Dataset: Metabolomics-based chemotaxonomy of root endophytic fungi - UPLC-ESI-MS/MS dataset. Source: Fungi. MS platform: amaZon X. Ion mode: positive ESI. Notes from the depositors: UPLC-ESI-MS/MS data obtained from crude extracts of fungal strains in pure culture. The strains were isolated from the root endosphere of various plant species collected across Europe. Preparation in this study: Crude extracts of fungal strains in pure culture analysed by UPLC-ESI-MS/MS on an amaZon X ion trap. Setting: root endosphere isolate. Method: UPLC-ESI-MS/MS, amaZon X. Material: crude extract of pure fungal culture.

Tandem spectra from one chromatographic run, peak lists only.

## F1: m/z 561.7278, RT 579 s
279.039[0.13]
293.204[0.10]
305.081[0.18]
306.102[0.18]
307.106[0.22]
315.192[0.10]
316.995[0.11]
321.127[0.17]
371.059[0.15]
385.305[0.11]
405.134[0.16]
413.148[0.18]
417.214[0.43]
418.174[0.12]
419.226[0.22]
421.188[0.12]
431.236[0.72]
432.081[0.11]
433.253[0.25]
435.172[0.22]
445.220[0.55]
449.146[0.21]
449.335[0.13]
459.241[0.17]
525.351[1.00]
526.318[0.29]
543.367[0.85]
544.335[0.43]

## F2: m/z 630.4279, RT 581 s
224.833[0.09]
316.899[0.09]
326.115[0.11]
343.071[0.26]
347.960[0.16]
348.959[0.15]
363.899[0.17]
378.991[0.17]
444.898[0.22]
456.053[0.15]
460.241[0.41]
486.084[0.10]
517.016[1.00]
518.028[0.41]
518.131[0.09]
527.240[0.15]
528.147[0.16]
531.959[0.10]
541.090[0.13]
559.272[0.16]
581.241[0.13]
596.209[0.11]
611.179[0.14]
612.234[0.13]
613.175[0.30]
613.360[0.09]
613.991[0.14]
614.329[0.25]

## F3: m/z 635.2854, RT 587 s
282.991[0.17]
299.022[0.16]
309.834[0.22]
335.959[0.24]
338.834[0.22]
345.959[0.23]
362.866[0.16]
391.084[0.14]
401.960[0.18]
412.772[0.24]
424.146[0.16]
440.946[0.44]
446.991[0.28]
464.179[0.18]
521.273[0.26]
535.022[0.20]
553.035[0.28]
592.834[0.15]
596.525[0.29]
598.365[0.21]
613.648[0.18]
615.366[0.15]
617.110[0.16]
617.324[1.00]
618.215[0.56]
618.497[0.22]
619.248[0.19]
621.147[0.20]

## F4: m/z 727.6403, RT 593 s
256.907[0.06]
270.983[0.07]
287.007[0.20]
302.964[0.06]
314.917[0.04]
330.968[0.05]
354.906[0.10]
374.942[0.16]
419.060[0.10]
435.012[0.09]
463.065[0.44]
479.000[0.17]
480.015[0.06]
507.037[0.11]
575.148[0.06]
601.195[0.21]
602.127[0.06]
641.249[1.00]
642.264[0.42]
643.216[0.05]
643.998[0.04]
646.593[0.05]
649.463[0.04]
655.448[0.04]
666.386[0.05]
709.221[0.06]

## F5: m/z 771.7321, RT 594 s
315.102[0.31]
356.901[0.21]
418.958[0.28]
423.866[0.18]
475.053[0.45]
507.040[0.42]
507.242[0.28]
523.169[0.23]
620.461[0.20]
645.122[0.20]
645.334[0.18]
648.956[0.16]
668.220[0.15]
685.275[1.00]
686.317[0.72]
687.226[0.16]
688.086[0.24]
688.292[0.22]
689.254[0.40]
690.297[0.17]
699.191[0.17]
709.161[0.21]
732.742[0.16]
735.382[0.25]
736.206[0.16]
737.176[0.19]
753.395[0.18]
754.201[0.21]

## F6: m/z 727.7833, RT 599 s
329.772[0.20]
330.865[0.19]
368.746[0.21]
424.990[0.16]
435.073[0.44]
446.960[0.15]
463.906[0.15]
500.397[0.20]
507.107[0.14]
536.303[0.19]
564.334[0.20]
582.240[0.14]
601.156[0.74]
602.258[0.15]
640.179[0.16]
641.239[1.00]
642.336[0.21]
643.264[0.59]
646.990[0.23]
655.274[0.24]
657.272[0.17]
664.247[0.26]
671.268[0.23]
682.469[0.17]
691.244[0.14]
709.161[0.22]
710.198[0.18]
725.928[0.28]

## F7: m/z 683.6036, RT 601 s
246.241[0.21]
286.980[0.26]
330.978[0.52]
370.977[0.27]
385.991[0.18]
390.910[0.22]
412.712[0.27]
418.022[0.19]
434.961[0.38]
463.016[0.28]
469.960[0.19]
493.054[0.27]
526.991[0.25]
557.078[0.63]
558.105[0.30]
597.125[0.58]
597.349[0.21]
600.071[0.25]
601.060[0.28]
602.069[1.00]
602.242[0.24]
602.500[0.26]
603.039[0.27]
625.241[0.17]
664.147[0.29]
664.678[0.33]
665.149[0.17]
667.287[0.37]

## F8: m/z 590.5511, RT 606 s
177.048[0.12]
249.053[0.05]
278.991[0.04]
292.056[0.04]
317.115[0.06]
335.022[0.04]
335.992[0.08]
360.740[0.05]
408.959[0.06]
446.865[0.05]
449.930[0.07]
504.147[0.09]
508.804[0.07]
509.158[0.05]
510.022[0.04]
529.272[0.05]
530.241[0.09]
532.646[0.04]
544.976[0.05]
571.427[0.05]
572.328[0.09]
573.218[1.00]
574.350[0.15]
585.897[0.09]

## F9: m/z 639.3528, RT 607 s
215.834[0.04]
260.178[0.04]
304.897[0.05]
340.997[1.00]
342.032[0.81]
343.198[0.08]
358.897[0.04]
374.959[0.08]
375.153[0.04]
375.928[0.05]
395.061[0.07]
403.016[0.04]
417.772[0.07]
418.911[0.06]
424.988[0.09]
433.866[0.05]
465.211[0.05]
480.991[0.06]
513.073[0.10]
513.346[0.05]
553.125[0.11]
564.178[0.07]
602.084[0.05]
603.297[0.04]
619.244[0.05]
619.802[0.06]
622.102[0.11]

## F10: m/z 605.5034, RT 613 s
218.053[1.00]
256.990[0.51]
275.928[0.28]
284.212[0.56]
294.865[0.32]
309.981[0.94]
319.084[0.93]
343.053[0.27]
349.053[0.42]
404.960[0.45]
409.178[0.75]
423.928[0.56]
478.053[0.45]
482.873[0.65]
485.343[0.61]
507.178[0.30]
519.897[0.34]
522.803[0.27]
523.059[0.94]
544.147[0.43]
548.772[0.51]
550.022[0.72]
563.553[0.71]
568.647[0.55]
571.928[0.71]
587.054[0.71]
587.353[0.37]
588.210[0.67]

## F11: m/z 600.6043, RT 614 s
233.053[0.33]
241.022[0.26]
282.120[0.32]
283.177[0.24]
308.897[0.21]
373.928[0.15]
390.835[0.30]
398.709[0.28]
415.015[1.00]
415.885[0.16]
435.771[0.18]
448.900[0.18]
456.053[0.13]
466.803[0.20]
466.995[0.23]
474.147[0.17]
517.010[0.20]
517.554[0.25]
519.022[0.20]
519.866[0.24]
539.100[0.18]
566.022[0.22]
566.215[0.14]
580.036[0.30]
581.092[0.22]
582.185[0.22]
582.795[0.27]
583.264[0.42]

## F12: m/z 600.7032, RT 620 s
221.045[0.07]
282.965[0.06]
300.907[0.07]
319.775[0.05]
388.397[0.04]
415.014[0.12]
468.991[0.04]
540.042[0.07]
544.068[0.05]
582.280[0.06]
583.254[1.00]
584.252[0.25]
585.022[0.04]

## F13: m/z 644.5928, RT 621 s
256.211[0.69]
256.710[0.26]
301.991[0.38]
318.865[0.28]
331.927[0.37]
347.978[0.33]
349.856[0.66]
354.897[0.32]
371.001[0.27]
386.970[0.28]
414.084[0.33]
459.989[0.37]
519.931[0.28]
522.098[0.34]
539.210[0.41]
544.276[0.30]
545.183[0.34]
547.078[0.36]
560.926[0.29]
562.691[0.32]
563.010[0.50]
573.054[0.45]
583.110[0.33]
588.178[0.60]
613.123[0.56]
626.713[0.53]
627.243[1.00]
628.400[0.76]

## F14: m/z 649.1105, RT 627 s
200.834[0.17]
226.772[0.15]
254.805[0.19]
257.783[0.19]
268.879[0.18]
282.805[0.25]
305.948[0.17]
331.835[0.14]
336.053[0.22]
349.034[0.15]
350.992[0.89]
351.929[0.28]
352.976[1.00]
378.898[0.14]
383.282[0.18]
389.064[0.26]
404.181[0.18]
405.271[0.19]
452.959[0.24]
485.277[0.23]
548.180[0.22]
563.991[0.16]
565.244[0.21]
589.241[0.23]
629.328[0.30]
630.263[0.26]
631.260[0.36]
632.129[0.20]

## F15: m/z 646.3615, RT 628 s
258.022[0.38]
266.949[0.52]
267.866[0.38]
279.982[0.32]
331.922[0.36]
345.215[0.34]
347.006[0.70]
348.877[0.52]
349.945[1.00]
350.741[0.30]
350.993[0.47]
378.147[0.30]
390.023[0.27]
418.928[0.33]
458.959[0.29]
460.081[0.32]
476.933[0.27]
522.174[0.32]
545.022[0.40]
562.960[0.59]
563.852[0.67]
565.197[0.47]
573.335[0.51]
584.335[0.50]
595.497[0.30]
599.209[0.28]
627.428[0.75]
629.313[0.32]

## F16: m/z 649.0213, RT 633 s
290.741[0.49]
294.053[1.00]
354.053[0.27]
390.963[0.45]
392.991[0.39]
401.933[0.26]
435.023[0.62]
436.928[0.39]
441.054[0.66]
476.928[0.26]
493.085[0.37]
502.116[0.35]
510.210[0.75]
524.084[0.31]
545.272[0.47]
562.209[0.64]
564.867[0.47]
565.906[0.58]
566.364[0.67]
567.742[0.39]
592.272[0.54]
603.304[0.27]
611.241[0.24]
615.336[0.41]
617.522[0.26]
630.341[0.63]
631.308[0.98]
632.301[0.31]

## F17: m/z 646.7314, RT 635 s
222.803[0.50]
252.741[0.43]
268.020[0.57]
273.959[0.39]
276.898[0.26]
282.960[0.42]
318.928[0.24]
363.114[0.43]
364.022[0.29]
385.163[0.67]
392.178[0.23]
416.897[0.24]
435.143[0.30]
460.334[0.27]
475.116[0.45]
478.013[0.25]
505.178[0.40]
527.218[0.31]
531.262[0.47]
562.209[0.32]
564.081[0.50]
564.616[0.25]
566.039[0.47]
583.401[0.42]
627.277[0.43]
628.143[1.00]
630.298[0.66]
643.133[0.67]

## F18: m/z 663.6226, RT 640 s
247.947[0.05]
277.947[0.06]
295.928[0.05]
328.365[0.05]
362.928[0.04]
440.173[0.21]
441.198[0.13]
462.960[0.06]
481.073[1.00]
482.094[0.41]
513.183[0.04]
523.196[0.07]
542.210[0.12]
544.273[0.04]
550.147[0.06]
551.200[0.24]
580.122[0.05]
591.241[0.04]
603.929[0.04]
607.256[0.20]
608.168[0.06]
619.425[0.05]
620.320[0.06]
645.266[0.22]
646.361[0.10]
647.197[0.05]

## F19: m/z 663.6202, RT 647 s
256.993[0.21]
259.897[0.17]
277.962[0.32]
320.053[0.21]
378.991[0.29]
440.356[0.24]
454.147[0.21]
480.995[0.39]
482.163[0.21]
495.093[0.58]
495.928[0.23]
523.326[0.46]
530.241[0.20]
535.010[0.15]
542.125[0.19]
551.172[1.00]
590.209[0.15]
603.084[0.31]
607.263[0.90]
607.582[0.24]
608.253[0.26]
618.090[0.15]
630.679[0.15]
644.358[0.55]
645.140[0.19]
645.363[0.26]
646.376[0.38]
647.161[0.19]

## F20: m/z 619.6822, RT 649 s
264.209[0.16]
268.272[0.19]
289.115[0.23]
299.022[0.19]
306.084[0.09]
308.991[0.13]
333.959[0.13]
352.023[0.32]
395.064[0.20]
436.973[1.00]
440.055[0.14]
473.115[0.11]
482.991[0.20]
537.199[0.12]
538.130[0.22]
554.053[0.36]
557.772[0.17]
560.834[0.09]
564.272[0.18]
572.209[0.20]
573.180[0.24]
583.280[0.24]
600.289[0.09]
601.369[0.16]
602.338[0.13]
602.526[0.10]
612.646[0.10]
619.683[0.21]

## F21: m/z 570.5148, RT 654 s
212.976[0.09]
243.022[0.08]
283.964[0.26]
284.310[0.13]
292.272[0.07]
300.084[0.10]
312.084[0.09]
315.053[0.06]
353.178[0.09]
360.022[0.11]
370.967[0.99]
372.086[0.10]
389.040[0.21]
406.085[0.08]
408.022[0.06]
423.053[0.21]
447.990[0.07]
459.271[0.11]
468.928[0.31]
488.022[0.24]
488.713[0.17]
490.147[0.12]
512.085[0.13]
550.991[0.08]
552.249[0.07]
553.273[1.00]
554.054[0.14]
556.574[0.16]

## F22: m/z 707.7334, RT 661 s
255.022[0.27]
258.960[0.22]
432.178[0.33]
517.303[0.45]
526.210[0.26]
532.366[0.24]
547.431[0.20]
560.022[0.33]
560.959[0.25]
564.585[0.31]
566.565[0.46]
587.315[0.70]
588.155[0.49]
607.053[0.27]
608.148[0.21]
608.340[0.21]
611.928[0.23]
642.835[0.31]
663.338[1.00]
664.553[0.20]
666.116[0.40]
670.084[0.21]
688.307[0.23]
689.426[0.32]
690.415[0.55]
691.201[0.77]
692.334[0.36]
699.335[0.43]

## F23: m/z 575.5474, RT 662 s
305.741[0.08]
327.993[0.09]
363.022[0.05]
392.875[0.11]
406.178[0.04]
412.178[0.04]
421.084[0.08]
428.210[0.06]
453.928[0.04]
455.124[1.00]
455.307[0.17]
456.085[0.19]
457.218[0.08]
492.929[0.04]
493.169[0.15]
494.146[0.08]
495.068[0.38]
496.130[0.28]
497.835[0.07]
515.084[0.05]
529.022[0.07]
541.178[0.07]
543.178[0.10]
556.147[0.08]
557.261[0.06]
558.147[0.06]
558.451[0.08]
558.870[0.05]

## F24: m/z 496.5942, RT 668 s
280.065[0.24]
281.075[0.06]
317.065[0.26]
318.093[0.08]
345.022[0.04]
356.070[0.73]
357.051[0.24]
371.042[1.00]
372.074[0.36]
373.018[0.06]

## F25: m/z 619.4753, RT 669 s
326.054[0.07]
369.773[0.05]
395.153[0.07]
413.307[0.04]
455.033[0.07]
498.237[0.07]
499.172[1.00]
500.229[0.26]
515.141[0.05]
539.110[0.11]
574.167[0.04]
603.230[0.05]

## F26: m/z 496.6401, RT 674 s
157.043[0.09]
195.084[0.06]
198.085[0.07]
224.959[0.06]
226.097[0.18]
226.983[0.14]
236.928[0.05]
249.934[0.11]
251.107[0.08]
261.990[0.05]
280.042[0.58]
281.040[0.14]
303.084[0.06]
314.022[0.09]
315.915[0.06]
317.010[0.47]
327.085[0.12]
355.999[1.00]
357.047[0.24]
367.928[0.13]
371.068[1.00]
372.084[0.49]
375.240[0.06]
396.264[0.10]
414.741[0.06]
426.209[0.09]
466.148[0.11]
479.111[0.28]

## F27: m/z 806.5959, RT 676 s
265.947[0.07]
283.987[0.06]
383.982[0.68]
384.752[0.10]
384.972[0.13]
545.159[0.25]
546.094[0.05]
623.435[0.10]
624.323[0.06]
645.211[1.00]
646.285[0.29]
647.131[0.09]
705.647[0.05]
724.146[0.06]
725.324[0.06]
747.414[0.09]

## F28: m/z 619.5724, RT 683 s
601.170[1.00]
602.176[0.39]
603.131[0.14]

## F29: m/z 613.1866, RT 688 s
295.037[0.05]
371.034[0.07]
396.879[0.08]
410.985[0.08]
531.088[1.00]
532.024[0.51]
533.102[0.10]

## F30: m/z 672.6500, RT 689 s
215.897[0.21]
220.991[0.34]
227.976[0.31]
241.147[0.22]
262.773[0.24]
330.103[0.23]
369.053[0.20]
378.216[0.22]
411.022[0.20]
432.804[0.19]
459.086[0.67]
488.898[0.29]
533.178[0.33]
544.284[0.25]
545.209[0.44]
576.398[0.41]
586.261[0.28]
589.008[0.58]
590.150[0.31]
592.147[0.21]
598.054[0.27]
620.147[0.19]
635.305[0.44]
654.303[0.75]
654.682[0.21]
655.245[1.00]
655.414[0.24]
656.601[0.19]

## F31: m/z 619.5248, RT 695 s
436.941[0.04]
485.002[0.11]
601.192[1.00]
602.208[0.35]
603.175[0.11]

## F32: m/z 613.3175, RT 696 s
223.987[0.39]
282.945[0.24]
299.048[0.22]
308.860[0.29]
329.040[0.42]
335.093[0.30]
339.069[0.31]
339.934[0.23]
370.981[0.52]
379.054[0.26]
391.959[0.26]
414.959[0.44]
444.031[0.49]
444.967[0.46]
486.399[0.28]
495.272[0.27]
531.170[0.27]
566.136[0.27]
567.312[1.00]
568.237[0.41]
569.179[0.42]
580.068[0.26]
594.354[0.52]
595.364[0.46]
596.119[0.36]
596.429[0.23]
596.610[0.31]
597.362[0.68]

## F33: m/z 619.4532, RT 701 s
251.897[0.08]
336.917[0.09]
351.897[0.05]
355.147[0.05]
432.959[0.07]
440.836[0.09]
447.147[0.06]
467.940[0.06]
469.304[0.05]
479.272[0.10]
485.020[0.30]
485.976[0.26]
490.559[0.05]
497.166[0.09]
499.145[0.29]
500.427[0.06]
509.376[0.07]
529.909[0.07]
535.928[0.06]
536.933[0.09]
557.211[0.06]
562.085[0.07]
585.553[0.05]
590.553[0.05]
601.194[1.00]
602.082[0.25]
603.203[0.25]
617.430[0.17]

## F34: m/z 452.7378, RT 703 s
172.143[0.07]
184.117[0.05]
310.285[0.10]
312.232[1.00]
313.211[0.22]

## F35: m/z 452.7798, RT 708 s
172.091[0.07]
184.125[0.05]
310.229[0.11]
312.216[1.00]
313.221[0.25]

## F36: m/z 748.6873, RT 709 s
282.928[0.37]
405.897[0.23]
422.851[0.36]
437.209[0.30]
451.117[0.28]
465.048[0.55]
467.190[0.35]
470.061[0.28]
479.241[0.29]
493.303[0.23]
523.111[0.26]
529.334[0.25]
537.982[0.43]
550.553[0.27]
563.027[0.33]
630.151[0.24]
631.391[0.25]
670.772[0.27]
673.866[0.24]
691.310[0.27]
704.390[0.28]
711.178[0.25]
712.272[0.47]
716.374[0.38]
718.443[0.26]
729.573[0.33]
730.272[0.28]
731.408[1.00]

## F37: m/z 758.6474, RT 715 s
237.022[0.61]
326.678[0.34]
415.084[0.39]
419.139[0.59]
426.894[0.36]
479.119[0.38]
496.168[0.79]
501.198[0.56]
503.328[0.30]
505.123[0.34]
508.178[0.39]
585.415[0.35]
587.293[0.48]
615.247[0.33]
617.388[1.00]
658.991[0.36]
669.280[0.35]
670.447[0.40]
674.835[0.29]
675.185[0.90]
678.178[0.33]
692.241[0.29]
702.127[0.39]
714.584[0.35]
739.363[0.43]
739.528[0.31]
741.369[0.29]
743.368[0.37]

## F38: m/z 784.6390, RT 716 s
257.053[0.46]
292.928[0.31]
393.053[0.65]
406.928[0.53]
421.026[0.37]
438.960[0.81]
529.268[0.73]
555.272[0.33]
642.275[0.40]
647.929[0.32]
661.553[0.33]
671.272[0.42]
699.214[0.31]
701.082[0.70]
702.199[0.41]
702.921[0.35]
713.272[0.52]
716.022[0.49]
716.343[0.31]
727.304[0.63]
742.450[0.49]
744.366[0.50]
746.335[0.42]
749.617[0.39]
765.273[1.00]
765.596[0.35]
766.024[0.43]
766.508[0.71]

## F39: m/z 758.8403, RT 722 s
280.897[0.56]
300.957[0.49]
322.980[0.52]
424.803[0.47]
454.084[0.42]
460.210[0.68]
473.040[0.81]
476.926[0.48]
498.093[0.68]
502.054[0.52]
503.023[0.63]
514.088[0.45]
575.182[0.60]
596.210[0.53]
617.402[0.68]
618.304[0.46]
631.123[0.71]
635.235[0.72]
651.133[0.52]
668.210[0.43]
675.201[0.77]
680.030[1.00]
697.284[0.75]
699.274[0.75]
720.241[0.72]
739.461[0.81]
741.307[0.85]
742.380[0.78]

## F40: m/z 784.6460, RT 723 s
283.135[0.21]
420.813[0.15]
453.178[0.19]
511.928[0.13]
518.491[0.12]
529.303[0.11]
595.319[0.16]
620.366[0.15]
635.210[0.13]
645.303[0.15]
682.524[0.14]
699.022[0.12]
700.209[0.12]
701.101[0.20]
701.503[0.34]
702.030[0.17]
702.988[0.15]
720.022[0.23]
741.213[0.25]
747.528[0.17]
755.303[0.17]
765.482[0.24]
767.493[0.13]
768.245[0.25]
768.573[0.18]
771.147[0.12]
782.477[0.26]
782.988[1.00]

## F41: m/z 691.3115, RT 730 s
235.897[0.21]
347.897[0.34]
350.014[0.65]
367.941[0.23]
391.080[0.28]
405.053[0.23]
431.128[0.30]
462.179[0.33]
463.081[0.63]
495.056[0.26]
517.132[0.51]
537.687[0.31]
549.370[0.41]
551.394[0.30]
563.176[0.35]
576.170[0.24]
577.243[0.62]
578.098[0.22]
609.161[1.00]
631.382[0.34]
633.216[0.55]
643.450[0.34]
653.459[0.22]
654.178[0.24]
671.398[0.43]
673.417[0.29]
682.871[0.30]
689.555[0.21]

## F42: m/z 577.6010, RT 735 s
495.133[1.00]
496.142[0.23]
497.087[0.28]

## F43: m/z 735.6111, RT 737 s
362.897[0.23]
393.066[0.20]
429.023[0.25]
437.081[0.22]
441.237[0.29]
456.204[0.45]
498.038[0.26]
504.928[0.34]
549.090[0.31]
562.295[0.37]
563.186[0.30]
589.301[0.24]
611.273[0.23]
615.329[0.25]
616.493[0.31]
634.206[0.39]
635.246[0.34]
653.148[0.48]
654.291[1.00]
655.151[0.32]
660.548[0.30]
673.491[0.29]
676.536[0.33]
689.156[0.35]
691.499[0.21]
716.284[0.43]
716.544[0.26]
717.514[0.24]

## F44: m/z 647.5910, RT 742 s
283.086[0.35]
323.128[0.21]
329.948[0.33]
384.919[0.34]
385.103[0.21]
385.966[0.35]
411.015[0.28]
427.901[0.31]
441.027[1.00]
442.129[0.36]
452.210[0.27]
505.166[0.29]
515.084[0.23]
527.192[0.21]
530.647[0.23]
542.313[0.23]
548.329[0.38]
565.046[0.63]
566.124[0.21]
567.173[0.56]
591.257[0.73]
592.243[0.28]
593.131[0.33]
603.272[0.33]
606.866[0.22]
611.318[0.24]
613.116[0.22]
629.369[0.23]

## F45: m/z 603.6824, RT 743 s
210.022[0.79]
217.022[0.81]
276.065[0.45]
283.115[0.56]
290.084[0.46]
446.053[0.64]
452.992[0.37]
483.112[0.55]
487.205[0.53]
509.867[0.41]
516.053[0.49]
516.996[0.46]
521.081[0.48]
521.932[0.87]
522.945[0.39]
528.403[0.67]
539.115[0.45]
542.058[0.44]
545.073[0.45]
545.240[0.53]
549.367[0.71]
551.179[0.73]
558.815[0.38]
573.179[0.40]
581.731[0.48]
584.305[1.00]
585.244[0.48]
601.987[0.41]

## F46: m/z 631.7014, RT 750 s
208.991[0.13]
212.803[0.15]
293.097[0.22]
319.019[1.00]
320.143[0.14]
333.983[0.30]
335.047[0.21]
343.147[0.14]
352.991[0.23]
375.139[0.18]
420.173[0.13]
421.062[0.16]
503.127[0.23]
512.397[0.17]
515.240[0.19]
528.303[0.18]
529.834[0.15]
530.252[0.15]
549.238[0.43]
551.162[0.17]
557.114[0.14]
559.262[0.23]
569.194[0.30]
598.023[0.17]
612.255[0.27]
613.268[0.21]
614.334[0.37]
615.353[0.72]

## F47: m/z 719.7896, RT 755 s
232.928[0.17]
277.959[0.17]
432.024[0.29]
434.915[0.31]
441.046[0.21]
531.168[0.23]
566.241[0.22]
577.291[1.00]
578.428[0.20]
594.776[0.21]
599.377[0.43]
602.460[0.24]
604.303[0.18]
616.523[0.19]
631.212[0.18]
636.897[0.21]
637.987[0.20]
638.490[0.21]
639.067[0.44]
640.149[0.19]
643.397[0.18]
656.428[0.30]
659.428[0.18]
673.380[0.32]
700.335[0.22]
701.347[0.31]
702.418[0.24]
704.460[0.19]

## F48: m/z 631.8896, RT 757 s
319.159[0.56]
322.133[0.33]
334.118[0.82]
334.984[0.84]
344.146[0.37]
354.026[0.69]
375.044[1.00]
375.959[0.50]
401.055[0.46]
401.951[0.45]
403.991[0.36]
426.958[0.31]
448.116[0.30]
464.928[0.30]
487.117[0.58]
488.130[0.36]
512.967[0.41]
529.303[0.39]
549.093[0.37]
551.057[0.36]
559.210[0.30]
585.338[0.29]
606.524[0.29]
612.461[0.48]
613.217[0.59]
614.532[0.39]
615.371[0.72]
616.553[0.36]

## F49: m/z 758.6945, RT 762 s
233.091[0.30]
356.116[0.41]
414.991[0.30]
439.148[0.39]
459.139[0.70]
461.001[0.85]
497.027[0.39]
518.024[0.36]
542.866[0.33]
555.209[0.31]
579.116[0.30]
581.335[0.36]
601.409[0.36]
616.350[0.67]
617.475[0.56]
618.407[0.57]
635.118[0.61]
643.960[0.56]
647.238[0.44]
669.392[0.91]
670.385[0.98]
700.174[0.45]
705.366[0.54]
717.386[0.31]
725.242[0.64]
740.962[0.38]
741.338[1.00]
742.526[0.34]

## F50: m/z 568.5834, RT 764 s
258.991[0.37]
264.992[0.37]
283.079[0.79]
300.680[0.33]
311.196[0.46]
312.241[0.39]
312.992[0.38]
341.226[1.00]
342.180[0.95]
342.999[0.66]
371.020[0.50]
387.917[0.30]
389.017[0.49]
409.899[0.45]
416.678[0.41]
440.082[0.60]
440.996[0.76]
467.237[0.47]
484.303[0.33]
486.991[0.31]
487.338[0.34]
494.959[0.33]
508.977[0.40]
523.866[0.31]
524.272[0.55]
550.303[0.43]
551.246[0.35]
552.189[0.64]

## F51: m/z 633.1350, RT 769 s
283.053[0.16]
314.913[0.18]
319.106[0.55]
320.170[0.16]
332.978[0.12]
334.036[0.26]
336.055[0.23]
375.074[0.42]
464.258[0.24]
475.234[0.17]
498.990[0.25]
502.866[0.20]
505.210[0.13]
538.273[0.22]
551.188[0.16]
553.489[0.12]
564.522[0.23]
571.178[0.20]
586.147[0.14]
597.537[0.19]
598.241[0.13]
601.135[0.69]
613.545[0.15]
614.282[0.14]
614.458[0.14]
615.290[0.19]
616.516[0.14]
631.375[1.00]
